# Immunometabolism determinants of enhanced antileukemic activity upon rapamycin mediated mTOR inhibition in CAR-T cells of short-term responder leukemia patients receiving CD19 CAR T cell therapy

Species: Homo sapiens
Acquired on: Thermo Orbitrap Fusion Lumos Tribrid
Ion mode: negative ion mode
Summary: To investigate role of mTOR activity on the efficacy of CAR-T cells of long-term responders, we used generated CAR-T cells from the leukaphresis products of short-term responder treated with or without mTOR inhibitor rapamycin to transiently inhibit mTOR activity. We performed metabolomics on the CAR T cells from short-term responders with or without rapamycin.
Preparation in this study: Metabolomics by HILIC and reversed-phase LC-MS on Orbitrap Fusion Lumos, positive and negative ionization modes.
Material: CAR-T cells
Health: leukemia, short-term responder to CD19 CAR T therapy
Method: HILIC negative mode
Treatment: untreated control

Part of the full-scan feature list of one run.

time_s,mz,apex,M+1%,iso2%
64,231.176,6.8e4,-,-
64,579.511,5.8e5,37,-
64,423.421,4.4e5,-,-
64,421.405,4.4e5,27,-
64,353.179,3.5e5,-,-
64,489.278,3.5e5,45,-
64,269.085,3.4e5,-,-
64,275.165,2.6e5,-,-
64,288.013,2.6e5,-,-
64,456.369,2.5e5,-,-
64,475.364,1.8e5,-,-
64,301.166,1.7e5,-,-
64,594.511,1.7e5,-,-
64,228.981,1.7e5,-,-
64,405.268,1.5e5,-,-
64,288.009,1.5e5,-,-
64,564.536,1.4e5,-,-
64,451.453,1.3e5,-,-
64,449.436,1.2e5,-,-
64,281.142,1.1e5,-,-
64,282.995,9.6e4,-,-
64,263.165,8.3e4,-,-
64,114.990,7.0e4,-,-
65,309.153,5.4e5,19,-
65,219.103,5.2e5,-,-
65,411.239,3.9e5,-,-
65,543.297,3.5e5,-,-
65,381.374,3.5e5,33,-
65,126.905,3.2e5,-,-
65,293.140,2.8e5,-,-
65,359.048,2.8e5,-,-
65,283.111,2.7e5,-,-
65,165.019,2.4e5,-,-
65,391.359,1.9e5,-,-
65,381.337,1.7e5,-,-
65,225.150,1.6e5,-,-
65,379.358,1.5e5,-,-
65,420.296,1.3e5,-,-
65,115.040,4.2e5,-,-
65,319.230,4.0e5,-,-
65,363.327,3.2e5,-,-
65,139.897,2.7e5,-,-
65,255.070,2.1e5,-,-
65,361.311,1.9e5,-,-
65,351.327,1.8e5,-,-
65,157.051,1.7e5,-,-
65,323.150,1.2e5,-,-
66,129.056,4.7e5,-,-
66,104.330,4.1e5,-,-
66,335.296,3.1e5,-,-
66,104.333,2.9e5,-,-
66,431.338,2.8e5,-,-
66,295.137,2.3e5,-,-
66,357.280,2.1e5,-,-
66,359.296,2.0e5,-,-
66,669.604,2.0e5,-,-
66,415.307,2.0e5,-,-
66,323.295,2.0e5,-,-
66,191.108,1.3e5,-,-
66,166.994,1.2e5,-,-
67,305.216,5.7e5,18,-
67,195.139,4.1e5,-,-
67,367.322,2.3e5,-,-
67,448.320,2.2e5,-,-
67,227.129,2.0e5,-,-
67,213.964,1.9e5,-,-
67,625.424,1.8e5,-,-
67,319.265,1.6e5,-,-
67,478.303,1.4e5,-,-
67,112.999,1.2e5,-,-
67,112.015,1.1e5,-,-
67,248.080,1.1e5,-,-
67,131.035,1.0e5,-,-
67,173.046,9.4e4,-,-
67,291.200,5.8e5,-,-
67,261.134,5.6e5,-,-
67,70.816,3.5e5,-,-
67,498.229,2.8e5,-,-
67,70.817,2.7e5,-,-
67,321.174,2.4e5,-,-
67,287.003,1.9e5,-,-
67,293.249,1.7e5,-,-
67,135.971,1.7e5,-,-
67,363.253,1.6e5,-,-
67,272.120,1.4e5,-,-
67,375.275,1.4e5,-,-
67,293.169,1.4e5,-,-
67,207.139,1.3e5,-,-
67,275.150,1.1e5,-,-
67,137.024,1.1e5,-,-
67,131.071,9.8e4,-,-
67,160.908,8.6e4,-,-
68,350.306,5.6e5,28,-
68,385.046,5.6e5,-,-
68,585.510,5.4e5,-,-
68,353.306,4.9e5,-,-
68,697.469,4.6e5,47,-
68,341.270,4.5e5,-,-
68,157.123,4.3e5,-,-
68,113.989,3.9e5,-,-
68,103.004,3.6e5,-,-
68,241.996,3.5e5,-,-
68,381.301,2.7e5,-,-
68,361.260,2.7e5,-,-
68,652.589,2.3e5,-,-
68,655.553,2.1e5,-,-
68,289.165,1.8e5,-,-
68,561.487,1.7e5,-,-
68,339.127,1.6e5,-,-
68,351.291,1.6e5,-,-
68,201.113,1.5e5,-,-
68,293.166,1.3e5,-,-
68,425.364,1.2e5,-,-
68,104.010,1.2e5,-,-
68,215.129,1.2e5,-,-
68,178.296,1.1e5,-,-
68,116.933,1.1e5,-,-
68,353.142,1.0e5,-,-
68,259.118,9.7e4,-,-
68,71.999,9.7e4,-,-
68,412.344,5.3e5,-,-
68,211.098,5.0e5,-,-
68,414.287,4.7e5,-,-
68,273.127,4.6e5,37,-
68,355.195,4.2e5,-,-
68,187.098,3.8e5,-,-
68,669.438,3.6e5,47,-
68,367.285,3.3e5,-,-
68,225.186,2.8e5,-,-
68,213.186,2.5e5,-,-
68,411.323,2.5e5,-,-
68,236.096,2.3e5,-,-
68,368.317,2.3e5,-,-
68,277.217,2.0e5,-,-
68,171.139,2.0e5,-,-
68,223.134,2.0e5,-,-
68,323.259,1.8e5,-,-
68,321.243,1.8e5,-,-
68,180.034,1.8e5,-,-
68,251.202,1.8e5,-,-
68,369.337,1.6e5,-,-
68,397.332,1.6e5,-,-
68,152.035,1.5e5,-,-
68,395.316,1.4e5,-,-
68,185.046,1.0e5,-,-
69,341.179,5.9e5,-,-
69,295.228,5.7e5,-,-
69,339.254,4.8e5,-,-
69,341.306,4.7e5,-,-
69,353.270,4.7e5,-,-
69,444.333,4.7e5,28,-
69,325.239,3.6e5,-,-
69,652.318,3.4e5,-,-
69,369.301,3.2e5,-,-
69,407.257,3.1e5,-,-
69,385.259,2.7e5,-,-
69,309.244,2.2e5,-,-
69,199.170,2.0e5,-,-
69,254.176,1.9e5,-,-
69,145.051,1.8e5,-,-
69,83.014,1.8e5,-,-
69,226.062,1.8e5,-,-
69,355.322,1.7e5,-,-
69,371.280,1.5e5,-,-
69,290.176,1.3e5,-,-
69,97.066,1.3e5,-,-
69,337.275,1.2e5,-,-
69,242.995,1.2e5,-,-
69,245.103,1.1e5,-,-
69,99.009,9.9e4,-,-
69,327.290,5.3e5,-,-
69,426.323,5.2e5,-,-
69,327.164,3.5e5,-,-
69,366.301,2.6e5,-,-
69,267.197,2.5e5,-,-
69,403.270,2.5e5,-,-
69,205.160,2.3e5,-,-
69,456.203,2.3e5,-,-
69,281.212,2.1e5,-,-
69,382.296,1.8e5,-,-
69,380.281,1.8e5,-,-
69,132.992,1.7e5,-,-
69,293.212,1.6e5,-,-
69,151.040,1.6e5,-,-
69,404.294,1.6e5,-,-
69,197.155,1.5e5,-,-
69,167.020,1.1e5,-,-
69,411.348,1.1e5,-,-
69,167.108,9.6e4,-,-
70,118.927,5.4e5,-,-
70,243.010,5.0e5,-,-
70,257.176,4.8e5,-,-
70,249.150,4.0e5,-,-
70,249.186,3.4e5,-,-
70,449.174,3.3e5,-,-
70,193.160,3.2e5,-,-
70,174.934,2.1e5,-,-
70,226.145,1.6e5,-,-
70,227.039,1.4e5,-,-
70,239.165,1.4e5,-,-
70,99.045,1.1e5,-,-
71,201.958,5.4e5,-,-
71,313.239,4.6e5,-,-
71,134.895,4.5e5,-,-
71,226.181,3.3e5,-,-
71,355.285,3.2e5,-,-
71,114.949,3.1e5,-,-
71,335.223,3.1e5,-,-
71,241.145,2.8e5,-,-
71,255.160,2.6e5,-,-
71,193.087,2.6e5,-,-
71,149.061,2.5e5,-,-
71,291.160,2.3e5,-,-
71,327.254,2.0e5,-,-
71,325.202,1.7e5,-,-
71,295.155,1.6e5,-,-
71,155.071,1.5e5,-,-
71,265.181,1.4e5,-,-
71,305.176,1.4e5,-,-
71,197.004,1.3e5,-,-
71,199.098,1.2e5,-,-
71,225.150,1.2e5,-,-
71,87.045,1.1e5,-,-
71,143.108,1.1e5,-,-
71,341.233,1.1e5,-,-
71,369.265,8.6e4,-,-
71,383.280,8.0e4,-,-
71,352.213,4.9e5,23,-
71,135.045,4.8e5,-,-
71,253.145,4.6e5,-,-
71,199.134,4.3e5,-,-
71,285.207,4.1e5,-,-
71,209.155,3.7e5,-,-
71,243.197,3.5e5,-,-
71,241.039,3.4e5,-,-
71,185.118,3.3e5,-,-
71,235.121,3.2e5,-,-
71,243.160,2.4e5,-,-
71,419.257,2.3e5,-,-
71,229.181,2.3e5,-,-
71,431.052,2.1e5,-,-
71,228.161,1.9e5,-,-
71,229.144,1.7e5,-,-
71,215.092,1.7e5,-,-
71,310.203,1.7e5,-,-
71,327.218,1.6e5,-,-
71,325.166,1.6e5,-,-
71,405.286,1.5e5,-,-
71,257.139,1.5e5,-,-
71,247.170,1.5e5,-,-
71,256.192,1.4e5,-,-
71,281.176,1.4e5,-,-
71,192.116,1.4e5,-,-
71,292.192,1.4e5,-,-
71,287.223,1.3e5,-,-
71,212.166,1.3e5,-,-
71,329.234,1.2e5,-,-
71,255.124,1.2e5,-,-
71,243.124,1.2e5,-,-
71,203.111,1.2e5,-,-
71,273.135,1.1e5,-,-
71,283.155,1.0e5,-,-
71,279.160,1.0e5,-,-
71,489.344,1.0e5,-,-
71,113.061,9.5e4,-,-
71,446.349,9.4e4,-,-
71,462.135,8.5e4,-,-
71,343.213,8.3e4,-,-
72,430.354,4.2e5,-,-
72,315.254,2.9e5,-,-
72,269.131,2.9e5,-,-
72,489.213,2.7e5,-,-
72,463.328,2.4e5,-,-
72,270.207,2.3e5,-,-
72,291.989,2.1e5,-,-
72,215.165,1.7e5,-,-
72,745.503,1.5e5,-,-
72,270.171,1.5e5,-,-
72,173.118,1.4e5,-,-
72,234.976,1.3e5,-,-
72,227.093,1.2e5,-,-
72,321.220,1.2e5,-,-
72,311.186,9.5e4,-,-
72,329.161,7.9e4,-,-
72,229.108,7.8e4,-,-
72,764.522,4.8e5,49,-
72,772.528,4.4e5,-,-
72,778.572,3.9e5,55,-
72,195.045,3.0e5,-,-
72,788.525,2.0e5,74,-
72,720.497,1.5e5,58,-
72,736.528,1.4e5,-,-
72,762.541,1.1e5,-,-
72,240.161,8.5e4,-,-
72,760.528,8.1e4,-,-
72,232.975,7.0e4,-,-
72,249.032,6.3e4,-,-
72,173.082,6.0e4,-,-
73,738.509,3.2e5,49,-
73,728.560,2.8e5,49,-
73,770.569,2.6e5,40,-
73,726.544,2.6e5,51,-
73,740.523,2.4e5,36,-
73,714.509,2.2e5,48,-
73,762.508,1.7e5,64,-
73,688.493,1.4e5,-,-
73,698.513,1.2e5,61,-
73,690.508,8.0e4,-,-
73,764.547,4.3e5,41,-
73,672.498,1.3e5,-,-
73,674.512,5.4e4,-,-
74,730.540,8.2e4,-,-
74,185.046,4.6e4,-,-
75,142.944,1.8e5,-,-
75,348.974,1.4e5,-,-
75,301.974,5.2e4,-,-
75,114.920,5.9e4,-,-
76,154.099,3.4e5,-,-
76,109.041,4.8e4,-,-
76,92.975,4.6e4,-,-
76,123.902,2.4e5,-,-
76,273.979,1.2e5,-,-
76,222.161,5.8e4,-,-
77,763.594,5.0e5,34,10
77,271.963,1.6e5,27,-
77,147.947,1.5e5,-,-
77,125.900,1.0e5,-,-
77,339.972,6.0e4,-,-
77,288.029,5.8e4,-,-
77,293.003,5.3e4,-,-
77,194.130,5.1e4,-,-
77,187.061,4.8e4,-,-
77,130.929,4.7e4,-,-
77,789.613,9.1e4,-,-
77,217.003,8.2e4,-,-
78,131.944,4.3e5,11,-
78,259.999,2.5e5,-,-
78,117.919,6.1e4,-,-
79,101.934,5.4e5,-,-
79,239.033,5.1e5,9,-
79,116.921,2.6e5,-,-
79,759.567,1.1e5,-,-
79,790.539,9.2e4,-,-
79,747.567,8.9e4,-,-
79,221.800,8.6e4,-,-
79,369.997,7.7e4,-,-
79,156.991,7.2e4,-,-
79,88.015,7.0e4,-,-
79,149.945,6.7e4,-,-
79,124.122,6.6e4,-,-
79,114.920,5.9e4,-,-
79,98.939,2.3e5,-,-
79,687.545,2.0e5,49,-
79,128.950,1.8e5,-,-
79,102.932,1.3e5,-,-
79,113.926,1.0e5,-,-
79,733.551,7.0e4,-,-
79,116.933,6.0e4,-,-
79,110.025,4.4e4,-,-
80,263.950,2.8e5,11,40
80,449.150,5.3e4,-,-
80,305.987,4.7e4,-,-
80,263.940,3.2e5,16,-
80,120.017,7.8e4,-,-
80,323.961,7.7e4,-,-
80,215.015,4.6e4,-,-
81,248.080,2.5e5,29,-
81,169.017,1.8e5,-,-
81,112.989,1.1e5,-,-
81,223.798,9.3e4,-,-
81,108.996,7.3e4,-,-
81,120.038,6.5e4,-,-
81,283.138,6.1e4,-,-
81,394.281,6.1e4,-,-
81,112.990,1.1e5,-,-
81,200.010,5.6e4,-,-
81,103.957,5.4e4,-,-
82,136.863,5.8e4,-,-
82,121.014,5.1e4,-,-
82,268.130,4.6e4,-,-
83,236.096,2.0e5,-,-
83,112.990,1.8e5,-,-
83,340.203,1.4e5,-,-
83,395.275,8.9e4,-,-
83,323.169,7.8e4,-,-
83,182.955,7.2e4,-,-
83,112.993,6.0e4,-,-
83,234.158,5.4e4,-,-
83,144.067,4.4e4,-,-
83,199.007,4.6e5,-,-
83,287.979,2.9e5,-,-
83,172.958,2.0e5,-,-
83,269.122,1.9e5,-,-
83,242.013,1.8e5,-,-
83,76.970,1.2e5,-,-
83,339.164,1.0e5,-,-
83,244.976,1.0e5,-,-
83,653.302,5.2e4,-,-
83,311.161,5.0e4,-,-
84,255.197,2.2e5,18,-
